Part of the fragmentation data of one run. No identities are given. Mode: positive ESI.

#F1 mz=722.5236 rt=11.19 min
719.4871 (int. 24)
719.1050 (int. 21)
678.4490 (int. 24)
677.4711 (int. 100)
655.2647 (int. 21)
551.3446 (int. 47)
425.1938 (int. 20)
327.2300 (int. 21)
195.0055 (int. 25)
194.9886 (int. 27)

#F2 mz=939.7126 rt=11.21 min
939.7060 (int. 100)
937.0933 (int. 6)
936.6085 (int. 6)
926.3305 (int. 9)
835.0190 (int. 6)
740.4376 (int. 7)
309.3117 (int. 7)
294.9349 (int. 6)
265.1811 (int. 6)
217.0974 (int. 7)

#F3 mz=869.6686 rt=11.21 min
869.6695 (int. 100)
866.0671 (int. 7)
778.4446 (int. 7)
733.5248 (int. 5)
368.1689 (int. 5)
308.1465 (int. 7)
285.2708 (int. 9)
189.0082 (int. 7)
180.0758 (int. 6)
123.0932 (int. 5)

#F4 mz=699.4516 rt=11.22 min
699.4504 (int. 100)
697.4706 (int. 4)
697.4204 (int. 3)
508.3116 (int. 3)
421.2511 (int. 2)
347.2074 (int. 2)
247.0944 (int. 3)
167.9909 (int. 2)
163.0343 (int. 2)
98.0346 (int. 2)

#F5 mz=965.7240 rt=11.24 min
965.7294 (int. 100)
963.7492 (int. 5)
961.6223 (int. 4)
921.5963 (int. 4)
739.4427 (int. 4)
719.1826 (int. 4)
614.7644 (int. 5)
493.5341 (int. 5)
376.2833 (int. 4)
205.0389 (int. 4)

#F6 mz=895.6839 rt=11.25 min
895.6809 (int. 100)
893.6304 (int. 4)
893.3106 (int. 5)
862.6263 (int. 6)
843.4290 (int. 4)
657.5453 (int. 4)
272.2408 (int. 4)
225.1269 (int. 5)
195.0496 (int. 5)
193.1080 (int. 5)

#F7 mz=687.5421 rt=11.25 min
685.5173 (int. 63)
685.4471 (int. 72)
684.4525 (int. 65)
662.1257 (int. 66)
617.5048 (int. 100)
506.3480 (int. 77)
505.3466 (int. 87)
323.1548 (int. 53)
201.0284 (int. 62)
163.0254 (int. 59)

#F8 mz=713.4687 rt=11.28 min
713.4716 (int. 52)
523.4696 (int. 33)
304.1611 (int. 10)
245.0963 (int. 13)
236.9935 (int. 11)
219.1815 (int. 12)
195.0029 (int. 100)
177.1215 (int. 10)
138.1326 (int. 10)
133.0992 (int. 12)

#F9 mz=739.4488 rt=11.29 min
739.4534 (int. 95)
701.4594 (int. 13)
700.4517 (int. 47)
699.4571 (int. 95)
523.4728 (int. 10)
497.2205 (int. 12)
475.2458 (int. 14)
327.0771 (int. 10)
198.9737 (int. 100)
176.9892 (int. 9)

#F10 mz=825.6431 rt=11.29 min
825.6419 (int. 100)
823.5598 (int. 7)
823.4997 (int. 5)
822.8570 (int. 5)
822.5513 (int. 5)
739.4249 (int. 6)
653.4230 (int. 4)
622.9740 (int. 4)
284.2624 (int. 5)
283.2445 (int. 5)

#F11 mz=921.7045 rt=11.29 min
921.7037 (int. 100)
919.0679 (int. 6)
918.7208 (int. 8)
851.9601 (int. 6)
780.4429 (int. 7)
697.3218 (int. 7)
375.2492 (int. 6)
336.2476 (int. 6)
177.0569 (int. 7)
115.0807 (int. 6)

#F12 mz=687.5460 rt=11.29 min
687.5388 (int. 100)
685.4456 (int. 61)
617.5064 (int. 26)
505.3454 (int. 26)
385.3091 (int. 15)
352.3008 (int. 17)
201.0269 (int. 17)
194.9980 (int. 16)
167.0498 (int. 14)
126.1223 (int. 20)

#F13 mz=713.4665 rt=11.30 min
713.4678 (int. 43)
661.7740 (int. 9)
544.3560 (int. 11)
523.4738 (int. 18)
483.3601 (int. 12)
302.1578 (int. 13)
301.1556 (int. 9)
245.0956 (int. 13)
219.1773 (int. 11)
195.0016 (int. 100)

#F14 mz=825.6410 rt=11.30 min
825.6436 (int. 100)
823.5623 (int. 4)
823.5313 (int. 4)
823.4802 (int. 5)
805.5670 (int. 10)
739.4473 (int. 4)
657.3898 (int. 4)
497.2692 (int. 5)
279.0724 (int. 5)
227.9735 (int. 5)

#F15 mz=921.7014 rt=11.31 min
921.7018 (int. 100)
878.0468 (int. 3)
851.6622 (int. 3)
783.1913 (int. 3)
771.5088 (int. 3)
618.3707 (int. 3)
468.7101 (int. 3)
284.9831 (int. 3)
250.1674 (int. 5)
158.9634 (int. 4)

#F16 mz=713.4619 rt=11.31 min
713.4638 (int. 50)
711.4465 (int. 30)
643.5203 (int. 18)
563.4783 (int. 15)
523.4609 (int. 31)
401.2000 (int. 15)
317.2062 (int. 21)
219.1737 (int. 17)
207.2088 (int. 15)
195.0008 (int. 100)

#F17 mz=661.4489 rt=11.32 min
661.4455 (int. 100)
659.6174 (int. 10)
659.5342 (int. 22)
647.4255 (int. 9)
605.5671 (int. 8)
592.4970 (int. 12)
591.4991 (int. 29)
498.3950 (int. 11)
304.9828 (int. 11)
100.1075 (int. 9)

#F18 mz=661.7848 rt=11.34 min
661.7822 (int. 100)
592.4911 (int. 10)
591.4958 (int. 12)
505.3102 (int. 12)
483.2548 (int. 10)
364.3730 (int. 9)
285.2959 (int. 9)
241.1742 (int. 9)
206.1416 (int. 10)
107.0837 (int. 10)

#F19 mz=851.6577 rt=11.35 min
851.6593 (int. 100)
849.7675 (int. 4)
849.6478 (int. 5)
848.5495 (int. 2)
847.6437 (int. 4)
785.5313 (int. 1)
410.1867 (int. 2)
301.1714 (int. 2)
274.9475 (int. 1)
239.0885 (int. 1)

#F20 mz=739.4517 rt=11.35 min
739.4437 (int. 100)
737.5028 (int. 9)
700.4593 (int. 32)
699.4539 (int. 70)
692.4847 (int. 21)
691.4835 (int. 10)
524.4721 (int. 10)
475.2428 (int. 25)
287.1964 (int. 8)
198.9742 (int. 75)

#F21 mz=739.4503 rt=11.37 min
739.4504 (int. 78)
737.5002 (int. 11)
700.4484 (int. 27)
699.4550 (int. 65)
692.4953 (int. 14)
475.2380 (int. 17)
287.1898 (int. 12)
216.9841 (int. 32)
199.9766 (int. 15)
198.9732 (int. 100)

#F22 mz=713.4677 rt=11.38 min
713.4696 (int. 100)
711.4498 (int. 14)
523.4672 (int. 12)
317.2073 (int. 24)
299.2661 (int. 6)
219.1676 (int. 8)
195.0755 (int. 5)
195.0013 (int. 42)
95.0887 (int. 5)
95.0710 (int. 6)

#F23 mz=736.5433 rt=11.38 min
734.5330 (int. 18)
692.4825 (int. 26)
691.4813 (int. 50)
565.3576 (int. 23)
565.3287 (int. 30)
475.2405 (int. 20)
453.2246 (int. 26)
439.2060 (int. 20)
198.9715 (int. 100)
176.9941 (int. 28)

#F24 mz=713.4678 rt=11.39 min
713.4724 (int. 100)
645.5609 (int. 5)
523.4689 (int. 23)
317.2094 (int. 13)
220.1736 (int. 5)
195.0023 (int. 50)
176.9856 (int. 5)
125.1248 (int. 5)
123.1339 (int. 5)
109.1001 (int. 6)

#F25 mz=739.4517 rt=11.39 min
739.4491 (int. 100)
700.4485 (int. 19)
699.4587 (int. 31)
692.4890 (int. 21)
582.3672 (int. 10)
523.4641 (int. 15)
475.2453 (int. 21)
453.2120 (int. 13)
287.1940 (int. 11)
198.9722 (int. 46)

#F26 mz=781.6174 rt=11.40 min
781.6223 (int. 100)
779.5940 (int. 6)
779.5403 (int. 5)
779.4869 (int. 7)
779.1638 (int. 12)
750.7910 (int. 4)
714.4778 (int. 8)
640.4215 (int. 6)
610.5094 (int. 5)
317.2162 (int. 5)

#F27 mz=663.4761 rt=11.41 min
661.7914 (int. 100)
661.4490 (int. 90)
483.2616 (int. 11)
264.9458 (int. 9)
260.0583 (int. 9)
237.1418 (int. 9)
199.0728 (int. 16)
163.1112 (int. 14)
123.1142 (int. 9)
121.1072 (int. 11)

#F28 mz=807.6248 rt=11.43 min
807.6263 (int. 100)
805.1975 (int. 8)
768.9755 (int. 9)
741.4771 (int. 10)
739.4395 (int. 30)
313.2767 (int. 8)
216.9744 (int. 7)
198.9747 (int. 26)
182.1898 (int. 8)
135.1163 (int. 7)

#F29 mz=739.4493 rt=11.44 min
739.4484 (int. 75)
699.4681 (int. 17)
691.4891 (int. 26)
606.5146 (int. 17)
605.5187 (int. 19)
523.4687 (int. 12)
497.2177 (int. 13)
475.2639 (int. 10)
216.9834 (int. 19)
198.9744 (int. 100)

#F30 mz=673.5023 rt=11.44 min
673.4960 (int. 14)
670.5057 (int. 18)
631.4576 (int. 21)
606.5114 (int. 50)
605.5121 (int. 100)
586.0364 (int. 14)
575.5038 (int. 14)
421.2315 (int. 16)
237.0220 (int. 15)
97.1041 (int. 14)

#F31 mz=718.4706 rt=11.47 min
718.4640 (int. 12)
715.4750 (int. 14)
714.4677 (int. 7)
546.4622 (int. 4)
545.4424 (int. 11)
524.4705 (int. 7)
523.4758 (int. 18)
195.0016 (int. 100)
176.9909 (int. 4)
109.0978 (int. 5)

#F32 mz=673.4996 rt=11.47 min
661.7717 (int. 15)
661.4641 (int. 19)
606.5087 (int. 68)
605.5097 (int. 100)
588.5493 (int. 20)
587.5413 (int. 31)
568.2059 (int. 15)
403.3469 (int. 21)
287.0474 (int. 14)
177.1636 (int. 22)

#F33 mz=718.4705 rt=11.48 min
718.4777 (int. 3)
715.4690 (int. 11)
714.4738 (int. 8)
563.4528 (int. 3)
545.4581 (int. 4)
523.4706 (int. 15)
196.0072 (int. 5)
195.0031 (int. 100)
176.9910 (int. 6)
109.0988 (int. 6)

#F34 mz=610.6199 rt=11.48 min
609.0738 (int. 25)
608.7549 (int. 20)
565.5544 (int. 18)
327.3328 (int. 52)
311.3036 (int. 52)
310.3083 (int. 100)
300.3097 (int. 21)
299.3005 (int. 48)
282.2801 (int. 77)
281.2950 (int. 56)

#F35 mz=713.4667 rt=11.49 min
713.4665 (int. 100)
711.4424 (int. 4)
710.1865 (int. 2)
633.4047 (int. 2)
523.4741 (int. 2)
317.2041 (int. 3)
315.0126 (int. 1)
303.1671 (int. 1)
252.0924 (int. 1)
195.0005 (int. 14)

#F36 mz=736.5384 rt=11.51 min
733.5165 (int. 24)
693.5026 (int. 25)
692.4831 (int. 45)
691.4811 (int. 62)
565.3320 (int. 19)
475.2448 (int. 24)
453.2112 (int. 36)
287.1904 (int. 15)
198.9745 (int. 100)
186.0986 (int. 15)

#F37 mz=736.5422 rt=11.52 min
693.5099 (int. 16)
692.4858 (int. 61)
691.4819 (int. 100)
593.3550 (int. 10)
587.5421 (int. 19)
579.3500 (int. 12)
565.3420 (int. 23)
453.2114 (int. 23)
198.9751 (int. 71)
195.0047 (int. 10)

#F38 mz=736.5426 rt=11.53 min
734.5385 (int. 33)
693.4973 (int. 35)
692.4915 (int. 84)
691.4803 (int. 100)
566.3627 (int. 35)
565.3409 (int. 38)
454.2287 (int. 20)
453.2212 (int. 40)
327.0722 (int. 20)
198.9746 (int. 72)

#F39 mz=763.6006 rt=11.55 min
763.6008 (int. 100)
761.5948 (int. 7)
760.6182 (int. 4)
760.5167 (int. 9)
727.4814 (int. 10)
579.3552 (int. 5)
247.1113 (int. 4)
191.9989 (int. 4)
129.0627 (int. 4)
101.0705 (int. 7)

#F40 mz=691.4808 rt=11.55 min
689.5603 (int. 18)
659.3955 (int. 21)
565.3459 (int. 100)
454.2167 (int. 21)
453.2188 (int. 44)
440.2191 (int. 24)
439.1987 (int. 22)
327.0734 (int. 54)
282.2881 (int. 21)
163.0347 (int. 20)

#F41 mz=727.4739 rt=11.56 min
727.4781 (int. 100)
725.8313 (int. 66)
725.5881 (int. 16)
725.5011 (int. 52)
725.1681 (int. 21)
724.8033 (int. 19)
685.4460 (int. 25)
663.5908 (int. 14)
587.5555 (int. 19)
295.2074 (int. 14)

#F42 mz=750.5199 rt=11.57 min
713.4650 (int. 100)
705.5157 (int. 8)
691.4855 (int. 50)
567.3541 (int. 11)
566.3365 (int. 8)
565.3436 (int. 14)
454.2230 (int. 8)
280.0819 (int. 7)
173.1314 (int. 8)
124.0950 (int. 7)

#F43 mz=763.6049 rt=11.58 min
763.6044 (int. 100)
760.1899 (int. 2)
681.8333 (int. 2)
579.3539 (int. 2)
578.3431 (int. 2)
479.2718 (int. 2)
453.2233 (int. 2)
198.9637 (int. 2)
185.0202 (int. 2)
141.0864 (int. 3)

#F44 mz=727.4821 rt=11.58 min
727.4905 (int. 100)
725.8582 (int. 17)
725.6253 (int. 16)
725.4636 (int. 63)
725.3840 (int. 15)
725.1986 (int. 14)
686.4308 (int. 36)
685.4464 (int. 14)
645.4151 (int. 15)
316.1163 (int. 14)

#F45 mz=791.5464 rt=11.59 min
789.6189 (int. 100)
788.8771 (int. 17)
660.9318 (int. 18)
523.4576 (int. 14)
250.1366 (int. 14)
179.0643 (int. 19)
175.0110 (int. 17)
102.0667 (int. 14)
101.0714 (int. 80)
101.0563 (int. 18)

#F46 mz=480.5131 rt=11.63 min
478.4364 (int. 66)
396.4132 (int. 100)
318.3072 (int. 48)
243.1217 (int. 39)
227.0954 (int. 42)
214.2487 (int. 44)
197.0752 (int. 56)
195.0524 (int. 43)
124.1190 (int. 76)
123.9480 (int. 52)

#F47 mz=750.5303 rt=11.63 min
714.4689 (int. 20)
713.4698 (int. 96)
711.3747 (int. 48)
710.3912 (int. 46)
709.3798 (int. 100)
705.4874 (int. 27)
692.4835 (int. 14)
691.4807 (int. 46)
565.3410 (int. 20)
453.2153 (int. 19)

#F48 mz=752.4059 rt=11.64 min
714.4687 (int. 35)
713.4661 (int. 100)
713.3915 (int. 10)
711.3745 (int. 36)
710.3845 (int. 40)
709.3766 (int. 59)
692.4858 (int. 6)
691.4874 (int. 16)
579.3589 (int. 8)
565.3323 (int. 11)

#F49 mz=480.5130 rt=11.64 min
480.5086 (int. 100)
478.4485 (int. 15)
436.9816 (int. 5)
398.4186 (int. 9)
284.2252 (int. 8)
256.2637 (int. 18)
254.1087 (int. 8)
242.2835 (int. 6)
207.0124 (int. 9)
199.0275 (int. 8)

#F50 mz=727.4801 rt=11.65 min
727.4814 (int. 100)
725.8182 (int. 4)
725.4622 (int. 18)
725.1726 (int. 15)
724.8549 (int. 6)
715.2208 (int. 4)
685.4464 (int. 5)
660.6285 (int. 5)
653.6309 (int. 4)
245.0068 (int. 5)

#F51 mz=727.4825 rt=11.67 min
727.4846 (int. 100)
725.8093 (int. 6)
725.4736 (int. 16)
725.1607 (int. 9)
724.8210 (int. 10)
685.4510 (int. 5)
683.8514 (int. 4)
626.3224 (int. 4)
195.0064 (int. 5)
117.0154 (int. 4)

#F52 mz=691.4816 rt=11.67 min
691.4902 (int. 100)
689.4544 (int. 40)
565.8896 (int. 33)
565.3360 (int. 97)
453.2155 (int. 83)
439.2003 (int. 30)
327.0832 (int. 51)
194.1345 (int. 32)
163.0335 (int. 36)
123.1179 (int. 36)

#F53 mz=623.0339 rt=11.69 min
623.0290 (int. 100)
558.0266 (int. 28)
540.0061 (int. 89)
478.9756 (int. 27)
478.0895 (int. 18)
477.9901 (int. 21)
475.9909 (int. 27)
349.9600 (int. 18)
290.9286 (int. 26)
269.9340 (int. 16)

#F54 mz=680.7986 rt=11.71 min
680.7983 (int. 100)
677.4908 (int. 10)
677.4023 (int. 19)
539.9789 (int. 11)
515.2623 (int. 11)
457.3775 (int. 9)
382.1446 (int. 9)
376.3238 (int. 12)
238.9337 (int. 11)
219.1766 (int. 20)

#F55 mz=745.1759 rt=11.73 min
745.1700 (int. 100)
742.4658 (int. 13)
741.5454 (int. 12)
741.5123 (int. 16)
726.1627 (int. 15)
596.5324 (int. 11)
484.0644 (int. 12)
483.3323 (int. 15)
313.1985 (int. 10)
305.0956 (int. 11)

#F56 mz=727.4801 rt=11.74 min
727.4813 (int. 100)
725.4722 (int. 4)
725.1767 (int. 4)
724.8361 (int. 2)
672.5302 (int. 1)
355.2261 (int. 1)
304.1688 (int. 1)
295.0486 (int. 1)
185.1613 (int. 1)
164.0129 (int. 1)

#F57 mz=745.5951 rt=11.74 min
745.5956 (int. 100)
730.4246 (int. 6)
577.3375 (int. 8)
551.5070 (int. 6)
537.4221 (int. 8)
328.1516 (int. 6)
199.9800 (int. 6)
195.0062 (int. 6)
173.0759 (int. 8)
106.0733 (int. 7)

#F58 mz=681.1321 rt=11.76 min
681.1295 (int. 100)
679.4828 (int. 9)
650.4885 (int. 8)
610.5325 (int. 8)
515.3243 (int. 16)
497.2868 (int. 13)
466.9897 (int. 8)
424.8421 (int. 11)
385.3073 (int. 8)
119.0840 (int. 8)

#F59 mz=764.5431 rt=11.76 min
750.4190 (int. 11)
728.4928 (int. 18)
727.4813 (int. 100)
726.4764 (int. 16)
725.4601 (int. 16)
705.4971 (int. 55)
580.3813 (int. 12)
579.3582 (int. 25)
453.2231 (int. 17)
326.9670 (int. 11)

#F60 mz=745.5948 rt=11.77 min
745.5963 (int. 100)
743.9604 (int. 3)
730.5952 (int. 3)
725.5054 (int. 3)
716.6033 (int. 3)
704.4936 (int. 3)
681.2687 (int. 3)
607.2834 (int. 3)
451.2151 (int. 3)
117.0870 (int. 3)

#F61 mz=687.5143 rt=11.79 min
685.5845 (int. 15)
684.9461 (int. 15)
682.3577 (int. 19)
620.5336 (int. 44)
619.5277 (int. 100)
603.4868 (int. 16)
575.2581 (int. 19)
523.4650 (int. 15)
401.2434 (int. 15)
311.1078 (int. 16)

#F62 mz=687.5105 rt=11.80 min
685.6381 (int. 13)
685.4158 (int. 13)
671.4651 (int. 15)
621.5368 (int. 13)
620.5407 (int. 31)
619.5207 (int. 100)
194.9989 (int. 15)
190.1082 (int. 13)
137.0720 (int. 10)
124.0834 (int. 10)

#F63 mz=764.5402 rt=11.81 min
762.5007 (int. 13)
727.4847 (int. 100)
725.4544 (int. 15)
706.5151 (int. 14)
705.5043 (int. 56)
594.4013 (int. 10)
580.3561 (int. 33)
579.3611 (int. 34)
453.2156 (int. 14)
327.0703 (int. 11)

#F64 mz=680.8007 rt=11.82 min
635.2671 (int. 69)
587.4868 (int. 70)
585.4832 (int. 79)
566.9837 (int. 80)
564.3885 (int. 100)
513.4076 (int. 93)
414.0147 (int. 100)
195.1475 (int. 76)
157.9728 (int. 79)
101.0671 (int. 88)

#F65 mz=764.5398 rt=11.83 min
728.4901 (int. 6)
727.4825 (int. 100)
727.3748 (int. 8)
725.4628 (int. 10)
706.5073 (int. 10)
705.5017 (int. 56)
580.3581 (int. 9)
579.3540 (int. 17)
453.2244 (int. 16)
327.2075 (int. 6)

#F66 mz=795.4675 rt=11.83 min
728.5363 (int. 22)
728.4844 (int. 43)
727.4769 (int. 100)
449.2522 (int. 22)
433.6752 (int. 17)
305.0839 (int. 17)
250.1835 (int. 17)
208.0355 (int. 19)
201.0342 (int. 17)
196.0144 (int. 23)

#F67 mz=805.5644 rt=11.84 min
802.9036 (int. 13)
740.4611 (int. 9)
739.4539 (int. 22)
704.3507 (int. 9)
219.0596 (int. 8)
217.1973 (int. 8)
198.9710 (int. 8)
101.0706 (int. 100)
100.9239 (int. 11)
97.0752 (int. 14)

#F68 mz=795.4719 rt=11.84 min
793.8597 (int. 13)
793.5079 (int. 37)
765.4276 (int. 14)
731.3743 (int. 16)
729.4865 (int. 14)
728.4807 (int. 43)
727.4824 (int. 100)
362.3409 (int. 12)
305.1043 (int. 23)
279.0831 (int. 14)

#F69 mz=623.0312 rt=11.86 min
623.0251 (int. 100)
558.0060 (int. 36)
540.0035 (int. 69)
477.9876 (int. 26)
475.9887 (int. 14)
455.9791 (int. 33)
415.9785 (int. 27)
393.9715 (int. 52)
309.9516 (int. 14)
289.9391 (int. 16)

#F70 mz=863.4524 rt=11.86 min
861.6713 (int. 11)
861.5595 (int. 12)
861.1816 (int. 15)
860.6506 (int. 14)
842.5228 (int. 12)
729.4906 (int. 16)
728.4871 (int. 60)
727.4827 (int. 100)
149.1387 (int. 12)
139.1111 (int. 11)

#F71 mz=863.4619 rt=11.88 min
860.5678 (int. 20)
729.4921 (int. 24)
728.5812 (int. 12)
728.4870 (int. 94)
727.4794 (int. 100)
727.3995 (int. 14)
471.0603 (int. 14)
162.1252 (int. 26)
143.0879 (int. 11)
117.0609 (int. 14)

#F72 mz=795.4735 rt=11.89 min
795.4832 (int. 12)
793.8668 (int. 16)
793.5414 (int. 14)
793.4922 (int. 18)
792.5339 (int. 14)
777.5300 (int. 18)
729.4886 (int. 16)
728.4965 (int. 48)
727.4837 (int. 100)
201.0230 (int. 13)

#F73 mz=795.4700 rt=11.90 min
793.8771 (int. 22)
793.4793 (int. 19)
762.4215 (int. 23)
729.4903 (int. 36)
728.5966 (int. 17)
728.4899 (int. 66)
727.4869 (int. 100)
620.3975 (int. 16)
307.0861 (int. 16)
304.9739 (int. 26)

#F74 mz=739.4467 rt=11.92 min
739.4446 (int. 100)
737.5029 (int. 12)
736.4780 (int. 14)
735.5109 (int. 12)
578.4377 (int. 12)
497.2418 (int. 15)
475.2445 (int. 18)
423.1878 (int. 18)
287.1960 (int. 11)
198.9745 (int. 59)

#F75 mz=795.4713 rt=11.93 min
793.5516 (int. 10)
793.4942 (int. 17)
735.4755 (int. 8)
734.4603 (int. 8)
729.4792 (int. 11)
728.4958 (int. 30)
727.8181 (int. 9)
727.4824 (int. 100)
633.4151 (int. 21)
201.0318 (int. 10)

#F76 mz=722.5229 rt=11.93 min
706.5058 (int. 64)
705.4969 (int. 63)
580.3752 (int. 20)
579.3565 (int. 100)
525.4689 (int. 18)
454.2192 (int. 20)
453.2237 (int. 86)
453.1619 (int. 20)
327.0840 (int. 18)
195.0009 (int. 26)

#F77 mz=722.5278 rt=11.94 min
707.5018 (int. 15)
706.5029 (int. 51)
705.4935 (int. 79)
596.9890 (int. 15)
593.3633 (int. 16)
588.5189 (int. 15)
579.3660 (int. 100)
453.2140 (int. 28)
327.0705 (int. 19)
195.0099 (int. 20)

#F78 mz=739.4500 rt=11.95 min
739.4460 (int. 97)
691.4808 (int. 11)
523.4876 (int. 14)
497.2241 (int. 12)
475.2482 (int. 20)
423.1678 (int. 10)
216.9853 (int. 20)
199.0014 (int. 11)
198.9734 (int. 100)
98.9896 (int. 9)

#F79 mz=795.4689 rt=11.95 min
793.5352 (int. 10)
763.4227 (int. 10)
733.4542 (int. 19)
729.4867 (int. 15)
728.4913 (int. 32)
727.4807 (int. 100)
712.0038 (int. 8)
634.4050 (int. 9)
619.3702 (int. 9)
305.0977 (int. 8)

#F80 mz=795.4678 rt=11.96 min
793.5654 (int. 7)
764.4300 (int. 8)
762.4172 (int. 12)
742.9599 (int. 7)
729.4797 (int. 22)
728.4893 (int. 38)
727.4811 (int. 100)
727.3382 (int. 6)
468.0785 (int. 6)
293.2755 (int. 8)

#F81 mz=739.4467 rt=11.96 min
739.4520 (int. 82)
737.4777 (int. 12)
721.5334 (int. 9)
599.0645 (int. 9)
553.4782 (int. 8)
497.2383 (int. 9)
475.2312 (int. 9)
287.2039 (int. 13)
216.9823 (int. 15)
198.9730 (int. 100)

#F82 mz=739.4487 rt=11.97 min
739.4561 (int. 90)
735.8600 (int. 10)
497.2303 (int. 15)
424.1816 (int. 10)
287.2014 (int. 13)
273.1772 (int. 11)
198.9735 (int. 100)
194.9993 (int. 9)
177.9953 (int. 15)
109.1044 (int. 15)

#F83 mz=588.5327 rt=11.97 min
586.5241 (int. 63)
558.0118 (int. 82)
556.5063 (int. 66)
452.9950 (int. 63)
304.9612 (int. 100)
252.0485 (int. 54)
175.1513 (int. 76)
167.0132 (int. 76)
151.1473 (int. 53)
127.0333 (int. 57)

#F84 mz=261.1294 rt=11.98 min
261.1265 (int. 100)
228.8969 (int. 7)
189.0902 (int. 8)
179.1035 (int. 6)
156.0828 (int. 8)

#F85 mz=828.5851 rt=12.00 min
828.5729 (int. 14)
745.6512 (int. 11)
706.4879 (int. 11)
705.5120 (int. 17)
693.3278 (int. 13)
454.2331 (int. 14)
228.0359 (int. 14)
125.0819 (int. 30)
124.0857 (int. 100)
124.0610 (int. 31)

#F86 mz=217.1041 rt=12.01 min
217.1048 (int. 100)
177.1211 (int. 5)
175.1133 (int. 11)

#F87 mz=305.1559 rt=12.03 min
305.1579 (int. 100)
302.1439 (int. 13)
290.2591 (int. 6)
286.1863 (int. 10)
273.1367 (int. 7)
213.2351 (int. 8)
212.2415 (int. 23)

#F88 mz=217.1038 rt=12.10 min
217.1040 (int. 100)
200.1369 (int. 6)
188.0772 (int. 8)
151.9435 (int. 7)

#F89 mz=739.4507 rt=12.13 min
739.4585 (int. 100)
498.2504 (int. 3)
497.2263 (int. 8)
475.2440 (int. 12)
401.2062 (int. 4)
329.0809 (int. 4)
287.1943 (int. 12)
216.9843 (int. 4)
199.9824 (int. 5)
198.9754 (int. 88)

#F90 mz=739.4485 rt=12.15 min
739.4484 (int. 100)
737.4718 (int. 6)
523.4719 (int. 8)
498.2249 (int. 6)
497.2220 (int. 6)
475.2310 (int. 8)
288.2004 (int. 6)
216.9870 (int. 8)
198.9735 (int. 88)
176.9931 (int. 13)

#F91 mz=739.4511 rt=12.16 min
739.4476 (int. 88)
523.4719 (int. 10)
497.2306 (int. 9)
475.2448 (int. 15)
423.1867 (int. 7)
287.1956 (int. 5)
216.9860 (int. 10)
198.9743 (int. 100)
176.9886 (int. 7)
109.1018 (int. 6)

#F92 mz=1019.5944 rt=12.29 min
443.0898 (int. 18)
317.0618 (int. 62)
299.0546 (int. 100)
281.0428 (int. 24)
263.0295 (int. 14)
225.0207 (int. 24)
183.0041 (int. 31)
173.0214 (int. 52)
127.0376 (int. 36)
98.9847 (int. 14)

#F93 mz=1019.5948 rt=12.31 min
443.0942 (int. 69)
317.0627 (int. 47)
299.0498 (int. 100)
281.0423 (int. 33)
263.0281 (int. 25)
183.0040 (int. 86)
173.0167 (int. 59)
145.0449 (int. 21)
127.0346 (int. 31)
98.9842 (int. 21)

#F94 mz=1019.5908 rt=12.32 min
443.0947 (int. 49)
407.0784 (int. 26)
317.0595 (int. 60)
299.0502 (int. 100)
281.0441 (int. 26)
263.0312 (int. 20)
225.0116 (int. 40)
183.0071 (int. 62)
173.0208 (int. 70)
127.0371 (int. 18)

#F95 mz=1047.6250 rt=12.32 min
491.2891 (int. 21)
443.1006 (int. 55)
407.0698 (int. 20)
317.0654 (int. 57)
299.0529 (int. 100)
281.0463 (int. 28)
173.0251 (int. 34)
145.0526 (int. 24)
127.0382 (int. 37)
98.9834 (int. 20)

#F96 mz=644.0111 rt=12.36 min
644.0166 (int. 100)
601.9602 (int. 12)
595.2042 (int. 18)
576.9488 (int. 15)
503.6611 (int. 13)
500.2372 (int. 12)
475.6859 (int. 12)
399.0033 (int. 16)
133.0820 (int. 19)
116.0699 (int. 14)

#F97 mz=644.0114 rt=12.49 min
644.0078 (int. 100)
426.0895 (int. 13)
372.2510 (int. 22)
351.9595 (int. 15)
336.8863 (int. 14)
292.7938 (int. 14)
218.8758 (int. 14)
190.8672 (int. 15)
189.0383 (int. 14)
147.0444 (int. 15)

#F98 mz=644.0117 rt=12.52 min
644.0122 (int. 100)
599.6343 (int. 7)
527.1182 (int. 7)
518.6868 (int. 9)
516.7264 (int. 7)
351.8165 (int. 6)
310.8464 (int. 7)
261.9105 (int. 10)
244.8807 (int. 7)
230.8897 (int. 7)

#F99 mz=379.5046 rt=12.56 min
373.9610 (int. 32)
355.1068 (int. 19)
332.9360 (int. 25)
311.9460 (int. 18)
310.9908 (int. 22)
207.9539 (int. 18)
160.0311 (int. 22)
115.9572 (int. 100)
114.0978 (int. 19)
114.0481 (int. 25)

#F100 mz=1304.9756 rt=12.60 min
1304.9728 (int. 58)
713.9501 (int. 22)
712.9606 (int. 13)
711.9501 (int. 58)
711.8839 (int. 8)
703.9829 (int. 37)
702.9899 (int. 19)
701.9608 (int. 100)
683.9484 (int. 8)
230.8842 (int. 17)

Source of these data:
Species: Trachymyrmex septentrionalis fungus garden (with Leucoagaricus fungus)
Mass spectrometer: maXis
Study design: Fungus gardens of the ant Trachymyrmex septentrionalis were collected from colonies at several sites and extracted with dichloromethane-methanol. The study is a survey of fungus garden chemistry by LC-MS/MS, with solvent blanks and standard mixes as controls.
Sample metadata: health: healthy; method: UPLC C18 reversed phase, maXis Q-TOF, ESI positive; extract: dichloromethane-methanol 2:1; material: fungus garden; latitude and longitude as deposited: 34.92 N, 79.35 W; setting: North Carolina (colony collection site)
Project: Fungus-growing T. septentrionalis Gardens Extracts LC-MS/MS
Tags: Trachymyrmex septentrionalis
MassIVE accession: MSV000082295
